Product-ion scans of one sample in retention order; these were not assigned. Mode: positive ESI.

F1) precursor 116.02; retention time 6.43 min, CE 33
mz = 69.91 83.82 96.94 98.04 115.88
RA = 29 999 55 21 953

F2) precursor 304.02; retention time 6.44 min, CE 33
mz = 111.03 199.15 270.91 271.82 285.65 286.87
RA = 26 195 26 27 62 999

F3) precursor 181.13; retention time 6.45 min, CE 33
mz = 132.01 133.01 133.98 135.03 136.05 148.84 160.93 162.02 163.00 164.11
RA = 41 596 999 290 30 127 21 66 280 48

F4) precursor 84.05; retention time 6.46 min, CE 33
mz = 83.83
RA = 999

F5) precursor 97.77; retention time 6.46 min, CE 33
mz = 68.94 97.90
RA = 19 999

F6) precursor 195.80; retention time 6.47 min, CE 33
mz = 163.93 181.85
RA = 999 35

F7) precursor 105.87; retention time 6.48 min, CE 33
mz = 60.04 72.89 76.96 87.05 87.84 88.99 105.98
RA = 22 41 8 74 159 140 999

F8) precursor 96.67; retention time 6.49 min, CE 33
mz = 54.97 96.88
RA = 6 999

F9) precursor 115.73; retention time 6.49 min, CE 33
mz = 69.89 83.86 86.93 96.81 115.99
RA = 21 999 21 64 933

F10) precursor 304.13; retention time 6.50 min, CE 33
mz = 199.16 286.10 286.87
RA = 185 120 999

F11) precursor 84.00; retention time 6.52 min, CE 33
mz = 83.92
RA = 999

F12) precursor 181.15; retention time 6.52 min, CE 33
mz = 131.98 133.00 133.99 134.94 136.01 148.96 160.93 161.99 163.04 164.11
RA = 37 583 999 247 28 102 24 68 273 42

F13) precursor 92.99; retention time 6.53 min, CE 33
mz = 56.94 60.67 74.02 74.84 76.21 84.90 90.88 93.01
RA = 5 23 32 40 34 13 7 999

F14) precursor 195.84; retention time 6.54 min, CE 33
mz = 162.91 163.88 181.77
RA = 27 999 35

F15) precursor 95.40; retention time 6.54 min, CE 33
mz = 93.84
RA = 999

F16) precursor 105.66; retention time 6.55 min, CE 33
mz = 59.90 72.87 73.83 74.88 76.96 85.99 86.89 87.92 88.98 105.92
RA = 25 75 24 12 26 6 58 116 145 999

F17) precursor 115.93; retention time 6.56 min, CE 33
mz = 69.90 83.83 86.79 96.87 115.85
RA = 22 999 25 67 854

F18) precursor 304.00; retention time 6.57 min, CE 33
mz = 199.08 286.19 286.87
RA = 195 160 999

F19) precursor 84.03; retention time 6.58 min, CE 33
mz = 83.88
RA = 999

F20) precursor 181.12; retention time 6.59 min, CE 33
mz = 132.19 133.11 134.01 135.04 136.14 148.90 160.95 162.05 163.08 163.99
RA = 45 688 999 257 25 137 25 67 302 45

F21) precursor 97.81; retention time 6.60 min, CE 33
mz = 54.90 68.90 97.93
RA = 8 21 999

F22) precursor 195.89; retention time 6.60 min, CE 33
mz = 163.15 163.97 181.81
RA = 46 999 41

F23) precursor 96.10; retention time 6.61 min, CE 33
mz = 66.99 95.93
RA = 7 999

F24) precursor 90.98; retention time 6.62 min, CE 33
mz = 54.92 59.91 63.02 72.03 72.92 90.84
RA = 2 7 2 16 15 999

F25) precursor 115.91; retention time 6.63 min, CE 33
mz = 83.86 86.87 96.83 115.97
RA = 999 25 73 889

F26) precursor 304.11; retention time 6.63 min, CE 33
mz = 199.10 271.99 285.72 286.88
RA = 174 24 52 999

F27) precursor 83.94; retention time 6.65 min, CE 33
mz = 82.87 83.85
RA = 7 999

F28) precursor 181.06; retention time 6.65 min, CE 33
mz = 132.05 133.00 133.98 135.03 148.83 160.86 162.14 163.04 164.12
RA = 38 632 999 221 121 23 61 276 38

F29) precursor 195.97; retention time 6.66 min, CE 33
mz = 163.16 163.97 181.87
RA = 41 999 32

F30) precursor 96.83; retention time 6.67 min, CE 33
mz = 95.87 96.87
RA = 420 999

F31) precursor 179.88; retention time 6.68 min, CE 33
mz = 132.14 132.94 134.07 134.97 147.00 147.88 150.99 161.16 162.07 162.96
RA = 284 785 368 72 193 73 104 146 290 999

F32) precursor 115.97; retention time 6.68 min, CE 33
mz = 70.00 82.94 83.92 86.90 96.90 97.87 115.93
RA = 20 20 999 33 76 25 949

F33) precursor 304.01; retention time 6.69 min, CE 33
mz = 199.09 286.41 287.01
RA = 226 305 999

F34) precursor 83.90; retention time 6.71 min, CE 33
mz = 83.85
RA = 999

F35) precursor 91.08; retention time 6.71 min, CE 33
mz = 72.98 90.97
RA = 19 999

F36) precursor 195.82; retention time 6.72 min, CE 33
mz = 163.04 163.94 177.07 178.06 181.72
RA = 65 999 21 23 50

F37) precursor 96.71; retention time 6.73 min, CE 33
mz = 68.91 96.94
RA = 7 999

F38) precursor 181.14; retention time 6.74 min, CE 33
mz = 132.97 133.95 135.05 136.01 148.93 160.88 162.18 163.00 163.95
RA = 647 999 290 20 164 26 87 223 42

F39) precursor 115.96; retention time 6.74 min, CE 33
mz = 69.98 83.05 83.88 86.85 87.92 96.83 97.93 115.99
RA = 22 29 999 34 21 110 29 843

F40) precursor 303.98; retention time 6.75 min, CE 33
mz = 199.09 285.68 286.82
RA = 220 58 999

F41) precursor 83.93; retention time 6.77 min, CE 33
mz = 83.79
RA = 999

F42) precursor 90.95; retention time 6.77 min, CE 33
mz = 61.02 61.90 72.95 90.94
RA = 15 23 14 999

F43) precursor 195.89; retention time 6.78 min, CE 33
mz = 163.15 163.98 177.00 177.99 181.66
RA = 107 999 22 25 54

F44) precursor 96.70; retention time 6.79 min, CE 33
mz = 69.04 78.84 96.84
RA = 7 13 999

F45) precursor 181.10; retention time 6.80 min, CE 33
mz = 131.84 132.98 134.00 134.92 148.47 149.10 160.94 161.91 162.96 163.95
RA = 30 586 999 229 28 102 22 74 268 31

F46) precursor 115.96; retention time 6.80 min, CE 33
mz = 69.88 83.10 83.89 86.93 87.90 96.83 97.87 115.97
RA = 25 28 999 41 21 122 26 921

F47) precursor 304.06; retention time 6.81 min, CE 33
mz = 199.21 285.79 286.90
RA = 172 60 999

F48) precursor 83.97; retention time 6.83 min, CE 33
mz = 83.77
RA = 999

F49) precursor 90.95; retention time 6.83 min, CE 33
mz = 72.89 90.83
RA = 36 999

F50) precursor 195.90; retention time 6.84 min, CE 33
mz = 163.23 163.89 177.07 177.94 178.94 181.66
RA = 231 999 45 61 24 55

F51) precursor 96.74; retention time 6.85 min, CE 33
mz = 54.99 68.77 78.87 96.85
RA = 2 11 25 999

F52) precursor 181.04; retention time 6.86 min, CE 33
mz = 132.30 133.09 134.03 135.09 148.96 160.98 162.09 162.96 164.05
RA = 64 725 999 211 86 22 90 262 32

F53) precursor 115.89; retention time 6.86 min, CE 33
mz = 69.96 83.82 86.91 88.03 96.91 97.92 115.92
RA = 20 999 33 24 132 28 819

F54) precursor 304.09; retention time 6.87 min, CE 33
mz = 199.13 285.26 286.14 286.78
RA = 166 27 74 999

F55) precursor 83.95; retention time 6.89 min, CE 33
mz = 83.87
RA = 999

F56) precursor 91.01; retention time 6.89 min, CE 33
mz = 61.90 72.91 90.97
RA = 26 59 999

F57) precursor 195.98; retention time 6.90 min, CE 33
mz = 163.12 163.87 166.96 177.13 178.03 179.14 181.87
RA = 290 999 26 95 148 57 42

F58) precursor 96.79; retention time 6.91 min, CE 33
mz = 78.71 96.89
RA = 26 999

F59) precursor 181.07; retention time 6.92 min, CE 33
mz = 132.93 134.02 134.92 149.05 161.11 161.95 162.95 164.05
RA = 624 999 250 57 32 71 253 35

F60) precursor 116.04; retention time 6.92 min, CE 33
mz = 69.98 83.82 86.88 96.89 97.95 99.02 115.96
RA = 28 999 36 157 33 22 826

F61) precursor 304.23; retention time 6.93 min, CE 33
mz = 199.05 286.81
RA = 138 999

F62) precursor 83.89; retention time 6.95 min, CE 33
mz = 83.83
RA = 999

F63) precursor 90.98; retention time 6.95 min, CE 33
mz = 72.90 90.95
RA = 51 999

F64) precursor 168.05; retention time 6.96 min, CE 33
mz = 83.91 84.92 120.93 121.94 134.89 138.99 140.04 148.84 149.85 151.03
RA = 240 75 320 217 69 141 163 250 999 385

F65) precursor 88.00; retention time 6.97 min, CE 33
mz = 86.89 87.91
RA = 138 999

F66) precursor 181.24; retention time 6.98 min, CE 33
mz = 131.94 133.01 133.98 134.95 135.98 149.11 160.87 161.87 162.99 164.07
RA = 26 530 999 334 40 25 23 63 140 35

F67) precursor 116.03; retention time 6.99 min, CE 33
mz = 69.96 83.83 86.87 87.95 96.89 97.96 115.98
RA = 24 999 38 24 136 33 789

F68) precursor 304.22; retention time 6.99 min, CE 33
mz = 199.20 285.41 286.88
RA = 121 24 999

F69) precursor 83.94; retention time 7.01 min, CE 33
mz = 83.77
RA = 999

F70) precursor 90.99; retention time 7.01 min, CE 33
mz = 61.81 72.97 73.91 90.92
RA = 31 114 26 999

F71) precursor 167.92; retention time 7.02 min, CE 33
mz = 83.95 84.79 121.01 122.02 123.09 138.97 139.95 148.95 149.96 151.15
RA = 347 84 384 186 59 123 180 328 999 374

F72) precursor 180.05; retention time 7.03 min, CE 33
mz = 132.02 133.04 134.01 135.07 146.79 151.01 151.98 160.98 162.02 163.05
RA = 103 893 999 218 43 78 36 140 229 875

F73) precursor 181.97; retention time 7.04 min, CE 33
mz = 132.93 134.00 134.97 135.94 160.85 162.02 162.95 163.86 165.04
RA = 453 999 396 55 21 33 48 172 22

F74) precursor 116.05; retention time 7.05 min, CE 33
mz = 68.90 69.97 73.01 83.79 86.80 87.88 96.91 97.93 98.92 115.83
RA = 21 32 22 999 39 34 178 45 22 818

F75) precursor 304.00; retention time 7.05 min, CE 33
mz = 199.13 284.95 286.37 287.01
RA = 221 22 338 999

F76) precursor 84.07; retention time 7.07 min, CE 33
mz = 83.89
RA = 999

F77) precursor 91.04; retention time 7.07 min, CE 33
mz = 72.99 90.86
RA = 101 999

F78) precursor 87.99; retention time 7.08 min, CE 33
mz = 59.91 69.89 70.99 87.81
RA = 3 1 1 999

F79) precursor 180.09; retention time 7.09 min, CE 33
mz = 132.21 132.98 134.05 135.00 144.94 146.94 151.00 161.05 161.91 162.97
RA = 140 747 999 202 29 29 56 124 200 813

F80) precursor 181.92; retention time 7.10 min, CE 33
mz = 133.02 134.04 135.07 135.97 161.00 162.10 163.18 163.84 165.10
RA = 518 999 386 47 21 32 86 172 21

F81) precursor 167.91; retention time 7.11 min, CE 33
mz = 83.85 84.99 121.01 121.94 123.06 139.00 139.99 148.91 149.89 150.89
RA = 465 89 586 210 74 175 195 356 999 504

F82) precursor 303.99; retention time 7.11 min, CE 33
mz = 111.06 199.21 285.07 286.33 286.96
RA = 30 219 24 257 999

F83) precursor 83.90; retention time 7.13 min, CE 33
mz = 83.86
RA = 999

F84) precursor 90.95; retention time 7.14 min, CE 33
mz = 61.77 72.85 90.95
RA = 55 103 999

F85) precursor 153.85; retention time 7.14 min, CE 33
mz = 94.96 106.88 108.97 125.03 126.00 135.05 135.92 137.05 153.99
RA = 28 50 51 55 23 269 999 38 47

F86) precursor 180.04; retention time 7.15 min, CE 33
mz = 122.95 132.01 132.99 133.97 135.12 150.91 160.96 161.97 163.11 179.99
RA = 40 127 808 861 193 81 185 307 999 40

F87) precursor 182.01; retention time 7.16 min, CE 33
mz = 133.08 134.08 135.05 136.00 160.93 162.01 163.15 163.83 164.95
RA = 596 999 418 49 21 39 64 185 20

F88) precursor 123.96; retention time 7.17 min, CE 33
mz = 67.87 78.92 94.95 106.08 106.98 123.95
RA = 86 26 44 68 999 924

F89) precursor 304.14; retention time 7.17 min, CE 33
mz = 199.09 285.40 286.32 286.94
RA = 180 35 140 999

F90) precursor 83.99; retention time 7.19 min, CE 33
mz = 83.78
RA = 999

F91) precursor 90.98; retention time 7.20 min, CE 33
mz = 60.96 61.93 72.83 90.91
RA = 14 39 94 999

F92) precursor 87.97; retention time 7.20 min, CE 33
mz = 86.95 87.94
RA = 168 999

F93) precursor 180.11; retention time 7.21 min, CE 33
mz = 132.13 132.97 134.00 135.03 151.00 151.93 160.91 161.98 163.03 179.97
RA = 113 788 999 241 48 31 132 229 785 32

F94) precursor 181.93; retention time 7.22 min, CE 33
mz = 132.95 134.00 134.95 136.00 161.91 163.23 163.96 165.05
RA = 484 999 382 48 28 81 219 21

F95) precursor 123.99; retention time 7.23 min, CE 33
mz = 67.88 78.77 94.92 105.94 106.87 123.95
RA = 84 22 43 69 936 999

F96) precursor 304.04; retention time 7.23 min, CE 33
mz = 199.07 285.32 286.86
RA = 169 36 999

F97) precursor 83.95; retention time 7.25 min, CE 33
mz = 83.11 83.92
RA = 28 999

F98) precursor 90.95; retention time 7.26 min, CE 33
mz = 61.00 61.95 71.97 72.79 90.86
RA = 15 24 17 132 999

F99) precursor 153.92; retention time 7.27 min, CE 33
mz = 94.81 106.94 109.06 124.92 125.89 135.10 135.91 137.02 153.99
RA = 27 53 50 47 26 251 999 44 33

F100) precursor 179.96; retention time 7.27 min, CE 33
mz = 122.94 131.93 133.01 133.94 135.04 151.10 152.06 160.94 161.90 163.00
RA = 67 147 656 531 143 81 46 183 249 999

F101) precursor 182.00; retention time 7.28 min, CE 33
mz = 133.03 133.98 135.01 136.03 161.97 163.26 163.97 165.09
RA = 476 999 376 50 39 63 204 24

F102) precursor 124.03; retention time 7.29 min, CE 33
mz = 56.92 67.80 78.93 94.92 106.49 107.09 123.94
RA = 15 76 27 29 234 719 999

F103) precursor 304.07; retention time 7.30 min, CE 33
mz = 199.06 286.35 287.02
RA = 218 321 999

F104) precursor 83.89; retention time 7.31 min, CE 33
mz = 73.90 83.84
RA = 1 999

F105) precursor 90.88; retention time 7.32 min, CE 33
mz = 61.94 72.86 90.87
RA = 47 56 999

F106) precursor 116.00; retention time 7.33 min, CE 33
mz = 69.82 83.98 86.95 87.88 96.84 97.99 115.93
RA = 26 999 49 27 139 33 736

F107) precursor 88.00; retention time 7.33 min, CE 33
mz = 71.01 87.84
RA = 1 999

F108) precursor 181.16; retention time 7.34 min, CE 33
mz = 132.01 133.02 133.95 134.95 136.00 160.82 161.89 162.98 164.03
RA = 35 558 999 282 26 22 66 238 40

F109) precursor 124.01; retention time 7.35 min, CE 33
mz = 67.83 94.90 106.06 106.97 123.92
RA = 76 40 62 898 999

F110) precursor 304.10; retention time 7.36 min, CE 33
mz = 111.01 199.13 285.29 286.09 286.89
RA = 20 171 38 111 999

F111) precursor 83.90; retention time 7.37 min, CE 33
mz = 83.21 83.83
RA = 18 999

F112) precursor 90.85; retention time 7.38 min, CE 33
mz = 71.95 72.92 90.91
RA = 29 61 999

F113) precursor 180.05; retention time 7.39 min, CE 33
mz = 122.86 132.02 132.98 133.95 135.02 150.93 151.90 160.85 162.01 163.01
RA = 33 105 926 999 256 57 38 160 277 855

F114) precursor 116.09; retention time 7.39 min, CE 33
mz = 69.97 83.79 86.89 87.86 96.93 97.91 99.03 115.88
RA = 20 999 35 23 93 27 22 676

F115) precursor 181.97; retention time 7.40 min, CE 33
mz = 132.93 133.97 135.05 136.09 160.97 162.08 163.10 163.92 165.11
RA = 477 999 388 45 22 29 69 319 25

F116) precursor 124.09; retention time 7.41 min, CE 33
mz = 56.93 67.92 94.95 106.12 106.85 123.94
RA = 20 93 29 87 999 828

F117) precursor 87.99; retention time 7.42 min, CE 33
mz = 86.91 87.90
RA = 144 999

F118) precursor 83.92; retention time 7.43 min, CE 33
mz = 83.81
RA = 999

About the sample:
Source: Nicotiana tabacum
Sample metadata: strain: White Burley; material: leaf; method: LC-MS positive ion mode, Thermo LTQ
Project: M-CMV infected Nicotiana tabacum
Accession: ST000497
